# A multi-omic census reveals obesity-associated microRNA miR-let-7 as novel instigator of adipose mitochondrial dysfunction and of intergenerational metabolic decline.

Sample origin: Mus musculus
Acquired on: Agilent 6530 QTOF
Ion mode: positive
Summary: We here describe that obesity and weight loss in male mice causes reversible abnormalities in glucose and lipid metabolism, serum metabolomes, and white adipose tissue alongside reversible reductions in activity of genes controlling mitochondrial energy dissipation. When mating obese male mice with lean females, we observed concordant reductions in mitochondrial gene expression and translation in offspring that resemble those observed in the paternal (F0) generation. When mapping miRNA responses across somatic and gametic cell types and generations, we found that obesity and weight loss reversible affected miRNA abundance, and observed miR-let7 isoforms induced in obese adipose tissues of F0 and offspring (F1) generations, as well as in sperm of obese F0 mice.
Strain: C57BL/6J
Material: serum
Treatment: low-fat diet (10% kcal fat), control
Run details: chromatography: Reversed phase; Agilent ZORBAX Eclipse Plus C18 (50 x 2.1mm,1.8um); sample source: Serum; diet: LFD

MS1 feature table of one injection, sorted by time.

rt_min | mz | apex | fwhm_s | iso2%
5.34 | 741.283 | 2.2e3 | 3 | -
5.36 | 461.156 | 8.9e2 | 3 | -
5.36 | 382.698 | 2.7e3 | 3 | -
5.36 | 385.174 | 1.9e3 | 3 | -
5.36 | 544.330 | 1.0e3 | 2 | -
5.36 | 268.211 | 9.0e2 | 1 | -
5.36 | 185.116 | 7.4e2 | 5 | -
5.37 | 205.083 | 2.4e3 | 2 | -
5.37 | 89.059 | 1.1e3 | 3 | -
5.37 | 484.207 | 7.4e2 | 5 | -
5.37 | 246.242 | 2.5e3 | 2 | -
5.38 | 808.410 | 2.4e3 | 3 | -
5.38 | 813.363 | 1.7e3 | 2 | -
5.38 | 404.710 | 3.5e3 | 2 | -
5.38 | 407.190 | 1.6e3 | 2 | -
5.39 | 116.072 | 1.2e3 | 2 | -
5.39 | 200.128 | 2.9e3 | 3 | -
5.39 | 346.129 | 1.6e3 | 2 | -
5.40 | 439.172 | 1.3e3 | 3 | -
5.40 | 146.980 | 1.2e3 | 7 | -
5.40 | 251.088 | 1.1e3 | 1 | -
5.41 | 426.724 | 1.8e3 | 2 | -
5.41 | 252.156 | 3.0e3 | 2 | -
5.41 | 212.164 | 1.5e3 | 2 | -
5.41 | 125.984 | 8.2e2 | 2 | -
5.42 | 230.175 | 2.1e3 | 2 | -
5.42 | 158.003 | 1.4e3 | 18 | -
5.43 | 281.173 | 3.0e3 | 3 | -
5.43 | 282.174 | 1.0e3 | 3 | -
5.43 | 101.077 | 7.1e2 | 6 | -
5.43 | 223.169 | 1.5e3 | 2 | -
5.44 | 89.060 | 1.6e3 | 2 | -
5.44 | 139.074 | 9.6e2 | 2 | -
5.44 | 133.086 | 2.8e3 | 2 | -
5.44 | 209.116 | 1.6e3 | 1 | -
5.47 | 505.183 | 1.4e3 | 2 | -
5.48 | 439.171 | 9.6e2 | 5 | -
5.48 | 345.051 | 8.6e2 | 2 | -
5.48 | 304.028 | 2.0e3 | 2 | -
5.48 | 253.044 | 8.6e2 | 2 | -
